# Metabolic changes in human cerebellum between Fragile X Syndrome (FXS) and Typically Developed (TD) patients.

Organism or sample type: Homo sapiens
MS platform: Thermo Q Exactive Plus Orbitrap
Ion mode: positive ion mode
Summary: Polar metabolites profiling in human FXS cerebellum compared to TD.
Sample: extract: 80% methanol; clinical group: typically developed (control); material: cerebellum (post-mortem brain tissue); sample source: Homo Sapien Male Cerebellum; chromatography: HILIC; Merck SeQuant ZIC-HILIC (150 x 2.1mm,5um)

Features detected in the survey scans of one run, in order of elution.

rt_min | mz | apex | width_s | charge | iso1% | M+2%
2.37 | 230.175 | 1.1e5 | 7 | - | - | -
2.37 | 285.181 | 8.1e4 | 12 | - | - | -
2.37 | 316.223 | 6.1e4 | 6 | - | - | -
2.37 | 281.096 | 5.0e4 | 7 | - | - | -
2.37 | 246.183 | 4.9e4 | 6 | - | - | -
2.37 | 559.344 | 4.5e4 | 6 | - | - | -
2.37 | 201.160 | 3.3e4 | 7 | - | - | -
2.40 | 218.085 | 1.9e5 | 7 | - | - | -
2.40 | 184.060 | 1.5e5 | 6 | - | - | -
2.40 | 212.164 | 1.4e5 | 7 | - | - | -
2.40 | 578.338 | 1.3e5 | 6 | - | - | -
2.40 | 928.005 | 1.1e5 | 10 | 2 | 106 | -
2.40 | 204.069 | 1.0e5 | 6 | - | - | -
2.40 | 453.343 | 9.3e4 | 7 | - | - | -
2.40 | 172.133 | 9.2e4 | 23 | - | - | -
2.40 | 247.111 | 8.7e4 | 6 | - | - | -
2.40 | 936.518 | 7.9e4 | 7 | 2 | 90 | -
2.40 | 297.127 | 5.1e4 | 7 | - | - | -
2.40 | 439.291 | 4.6e4 | 6 | - | - | -
2.40 | 150.058 | 4.0e4 | 7 | - | - | -
2.42 | 328.223 | 3.2e5 | 7 | - | - | -
2.42 | 275.142 | 3.2e5 | 6 | - | - | -
2.42 | 239.139 | 3.1e5 | 9 | - | - | -
2.42 | 385.244 | 2.5e5 | 6 | - | - | -
2.42 | 216.159 | 2.3e5 | 6 | - | - | -
2.42 | 220.097 | 2.2e5 | 6 | - | - | -
2.42 | 320.218 | 2.2e5 | 7 | - | - | -
2.42 | 120.081 | 1.9e5 | 7 | - | - | -
2.42 | 232.168 | 1.9e5 | 7 | - | - | -
2.42 | 548.540 | 1.7e5 | 9 | 1 | 40 | -
2.42 | 341.243 | 1.7e5 | 6 | - | - | -
2.42 | 138.055 | 1.6e5 | 7 | - | - | -
2.42 | 399.260 | 1.6e5 | 6 | - | - | -
2.42 | 583.345 | 1.4e5 | 6 | - | - | -
2.42 | 470.297 | 1.3e5 | 6 | - | - | -
2.42 | 310.201 | 1.3e5 | 6 | - | - | -
2.42 | 332.218 | 1.3e5 | 7 | - | - | -
2.42 | 204.087 | 1.3e5 | 7 | - | - | -
2.42 | 213.160 | 1.3e5 | 18 | - | - | -
2.42 | 461.333 | 1.2e5 | 4 | - | - | -
2.42 | 209.138 | 1.2e5 | 7 | - | - | -
2.42 | 284.207 | 1.1e5 | 9 | - | - | -
2.42 | 415.198 | 9.5e4 | 4 | - | - | -
2.42 | 728.603 | 9.0e4 | 10 | - | - | -
2.42 | 576.571 | 9.0e4 | 7 | - | - | -
2.42 | 166.086 | 8.2e4 | 7 | - | - | -
2.42 | 192.160 | 7.8e4 | 9 | - | - | -
2.42 | 442.257 | 7.6e4 | 10 | - | - | -
2.42 | 334.113 | 7.2e4 | 6 | - | - | -
2.42 | 283.165 | 7.1e4 | 10 | - | - | -
2.42 | 512.197 | 6.3e4 | 7 | - | - | -
2.42 | 425.276 | 5.7e4 | 6 | - | - | -
2.42 | 838.466 | 5.6e4 | 10 | - | - | -
2.42 | 699.245 | 5.5e4 | 7 | - | - | -
2.42 | 745.250 | 5.3e4 | 13 | - | - | -
2.42 | 890.654 | 4.8e4 | 12 | - | - | -
2.42 | 133.086 | 4.3e4 | 12 | - | - | -
2.42 | 180.102 | 4.2e4 | 16 | - | - | -
2.42 | 530.104 | 2.7e4 | 12 | - | - | -
2.44 | 261.144 | 3.3e5 | 6 | - | - | -
2.44 | 186.112 | 3.1e5 | 18 | - | - | -
2.44 | 158.118 | 3.0e5 | 7 | - | - | -
2.44 | 933.508 | 3.0e5 | 9 | 2 | 86 | -
2.44 | 204.123 | 2.9e5 | 6 | - | - | -
2.44 | 238.107 | 2.7e5 | 6 | - | - | -
2.44 | 295.165 | 2.3e5 | 18 | 1 | 19 | -
2.44 | 237.123 | 1.9e5 | 25 | - | - | -
2.44 | 429.269 | 1.7e5 | 6 | - | - | -
2.44 | 288.192 | 1.6e5 | 7 | - | - | -
2.44 | 456.282 | 1.5e5 | 7 | - | - | -
2.44 | 566.551 | 1.5e5 | 9 | 1 | 50 | -
2.44 | 73.026 | 1.4e5 | 6 | - | - | -
2.44 | 454.155 | 1.4e5 | 7 | - | - | -
2.44 | 116.071 | 1.2e5 | 12 | - | - | -
2.44 | 306.202 | 1.2e5 | 51 | - | - | -
2.44 | 486.292 | 9.9e4 | 7 | - | - | -
2.44 | 948.330 | 9.8e4 | 7 | - | - | -
2.44 | 359.228 | 9.7e4 | 6 | - | - | -
2.44 | 235.111 | 9.7e4 | 16 | - | - | -
2.44 | 245.149 | 9.6e4 | 7 | - | - | -
2.44 | 301.176 | 8.7e4 | 9 | - | - | -
2.44 | 340.259 | 7.9e4 | 7 | - | - | -
2.44 | 121.029 | 7.8e4 | 9 | - | - | -
2.44 | 583.198 | 7.8e4 | 9 | - | - | -
2.44 | 368.229 | 7.6e4 | 7 | - | - | -
2.44 | 186.076 | 7.6e4 | 12 | - | - | -
2.44 | 316.103 | 7.6e4 | 7 | - | - | -
2.44 | 326.207 | 7.3e4 | 7 | - | - | -
2.44 | 392.218 | 7.3e4 | 4 | - | - | -
2.44 | 228.123 | 7.2e4 | 12 | - | - | -
2.44 | 710.592 | 7.0e4 | 7 | - | - | -
2.44 | 557.329 | 6.4e4 | 7 | - | - | -
2.44 | 942.518 | 6.0e4 | 15 | - | - | -
2.44 | 910.487 | 5.0e4 | 7 | - | - | -
2.44 | 911.489 | 4.8e4 | 6 | - | - | -
2.44 | 756.634 | 4.8e4 | 7 | - | - | -
2.44 | 140.107 | 4.8e4 | 20 | - | - | -
2.44 | 305.169 | 4.7e4 | 19 | - | - | -
2.44 | 158.081 | 4.5e4 | 42 | - | - | -
2.44 | 415.255 | 3.5e4 | 6 | - | - | -
